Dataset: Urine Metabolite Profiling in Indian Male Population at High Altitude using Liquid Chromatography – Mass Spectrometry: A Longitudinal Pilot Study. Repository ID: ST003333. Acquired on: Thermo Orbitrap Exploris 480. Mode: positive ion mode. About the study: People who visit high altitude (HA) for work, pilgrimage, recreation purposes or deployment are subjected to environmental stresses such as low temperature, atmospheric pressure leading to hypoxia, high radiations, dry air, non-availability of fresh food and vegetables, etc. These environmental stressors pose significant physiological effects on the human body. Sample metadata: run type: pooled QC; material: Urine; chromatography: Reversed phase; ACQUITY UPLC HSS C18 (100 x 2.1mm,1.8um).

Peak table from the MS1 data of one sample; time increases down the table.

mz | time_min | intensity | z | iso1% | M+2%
331.0962 | 4.73 | 4.0e6 | - | - | -
265.1550 | 4.73 | 3.7e6 | - | - | -
181.0861 | 4.73 | 3.2e6 | - | - | -
436.1819 | 4.73 | 3.0e6 | - | - | -
227.1392 | 4.73 | 3.0e6 | - | - | -
200.0919 | 4.73 | 2.7e6 | - | - | -
306.1374 | 4.73 | 2.5e6 | - | - | -
193.0973 | 4.75 | 1.7e7 | 1 | 14 | -
230.1026 | 4.75 | 1.5e7 | 1 | 12 | -
212.0919 | 4.75 | 9.0e6 | - | - | -
342.0870 | 4.75 | 5.0e6 | - | - | -
214.1076 | 4.75 | 4.3e6 | - | - | -
328.2122 | 4.75 | 4.2e6 | - | - | -
328.1757 | 4.75 | 4.1e6 | - | - | -
197.0810 | 4.75 | 3.7e6 | - | - | -
306.1008 | 4.75 | 3.7e6 | - | - | -
162.0221 | 4.75 | 3.0e6 | - | - | -
260.0590 | 4.75 | 2.9e6 | - | - | -
372.1842 | 4.75 | 2.8e6 | - | - | -
184.1333 | 4.75 | 2.7e6 | - | - | -
184.0970 | 4.75 | 2.7e6 | - | - | -
190.0534 | 4.77 | 2.0e7 | 1 | 5 | -
162.0585 | 4.77 | 1.6e7 | - | - | -
296.1495 | 4.77 | 1.5e7 | 1 | 16 | -
199.1443 | 4.77 | 1.5e7 | - | - | -
208.0639 | 4.77 | 1.5e7 | 1 | 10 | -
346.1864 | 4.77 | 1.2e7 | 1 | 14 | -
521.1238 | 4.77 | 1.0e7 | - | - | -
281.1498 | 4.77 | 9.9e6 | - | - | -
191.0374 | 4.77 | 6.7e6 | - | - | -
119.0162 | 4.77 | 6.6e6 | - | - | -
201.1599 | 4.77 | 6.4e6 | - | - | -
288.0305 | 4.77 | 6.3e6 | - | - | -
102.0550 | 4.77 | 4.9e6 | - | - | -
407.1852 | 4.77 | 4.3e6 | 1 | 24 | -
295.1319 | 4.77 | 3.9e6 | - | - | -
127.0213 | 4.77 | 3.5e6 | - | - | -
489.1180 | 4.77 | 2.5e6 | - | - | -
448.1944 | 4.78 | 1.3e7 | - | - | -
254.1502 | 4.78 | 9.7e6 | - | - | -
300.1808 | 4.78 | 8.1e6 | - | - | -
750.1733 | 4.78 | 7.6e6 | 1 | 30 | -
185.0810 | 4.78 | 7.1e6 | - | - | -
339.0716 | 4.78 | 6.8e6 | 1 | 19 | -
130.1591 | 4.78 | 5.4e6 | - | - | -
670.2166 | 4.78 | 4.3e6 | 1 | 25 | -
139.1231 | 4.78 | 4.1e6 | - | - | -
262.1188 | 4.78 | 3.4e6 | - | - | -
396.1868 | 4.78 | 3.3e6 | - | - | -
486.1976 | 4.78 | 3.1e6 | - | - | -
146.0271 | 4.78 | 3.0e6 | - | - | -
251.1028 | 4.78 | 2.9e6 | - | - | -
251.0742 | 4.78 | 2.9e6 | - | - | -
257.1497 | 4.78 | 2.6e6 | - | - | -
579.1503 | 4.78 | 2.6e6 | - | - | -
222.0988 | 4.80 | 1.4e7 | - | - | -
161.1075 | 4.80 | 7.5e6 | - | - | -
207.1130 | 4.80 | 6.9e6 | - | - | -
463.1929 | 4.80 | 5.7e6 | - | - | -
203.1392 | 4.80 | 5.6e6 | - | - | -
336.1115 | 4.80 | 4.4e6 | - | - | -
343.1615 | 4.80 | 3.8e6 | - | - | -
294.1374 | 4.80 | 3.6e6 | - | - | -
324.1921 | 4.80 | 3.4e6 | - | - | -
587.2016 | 4.80 | 2.9e6 | - | - | -
399.1039 | 4.80 | 2.4e6 | - | - | -
127.0754 | 4.81 | 1.8e7 | - | - | -
236.0953 | 4.81 | 8.9e6 | - | - | -
165.0548 | 4.81 | 7.6e6 | - | - | -
289.1841 | 4.81 | 7.4e6 | - | - | -
241.1186 | 4.81 | 5.5e6 | - | - | -
579.2335 | 4.81 | 4.5e6 | - | - | -
285.0972 | 4.81 | 3.9e6 | - | - | -
707.5760 | 4.81 | 3.7e6 | - | - | -
942.7647 | 4.81 | 3.7e6 | 3 | 131 | -
438.0971 | 4.81 | 3.5e6 | - | - | -
456.1077 | 4.81 | 3.1e6 | - | - | -
530.1809 | 4.81 | 2.8e6 | - | - | -
707.8262 | 4.81 | 2.8e6 | - | - | -
340.1030 | 4.83 | 2.2e7 | 1 | 19 | -
357.1297 | 4.83 | 1.9e7 | 1 | 19 | -
381.1509 | 4.83 | 1.9e7 | 1 | 14 | -
303.1078 | 4.83 | 1.2e7 | 1 | 16 | -
343.1003 | 4.83 | 9.6e6 | - | - | -
601.2247 | 4.83 | 8.8e6 | - | - | -
326.1601 | 4.83 | 7.9e6 | - | - | -
164.0708 | 4.83 | 7.7e6 | - | - | -
304.0818 | 4.83 | 6.0e6 | - | - | -
302.1601 | 4.83 | 5.4e6 | - | - | -
267.1342 | 4.83 | 4.2e6 | - | - | -
362.0850 | 4.83 | 3.6e6 | - | - | -
282.0975 | 4.83 | 3.6e6 | - | - | -
620.2090 | 4.83 | 3.2e6 | - | - | -
322.0924 | 4.83 | 3.0e6 | - | - | -
386.1927 | 4.83 | 2.8e6 | - | - | -
257.1862 | 4.85 | 2.0e7 | - | - | -
106.0499 | 4.85 | 9.3e6 | - | - | -
312.1557 | 4.85 | 6.3e6 | - | - | -
190.1076 | 4.85 | 6.3e6 | - | - | -
216.1232 | 4.85 | 6.2e6 | - | - | -
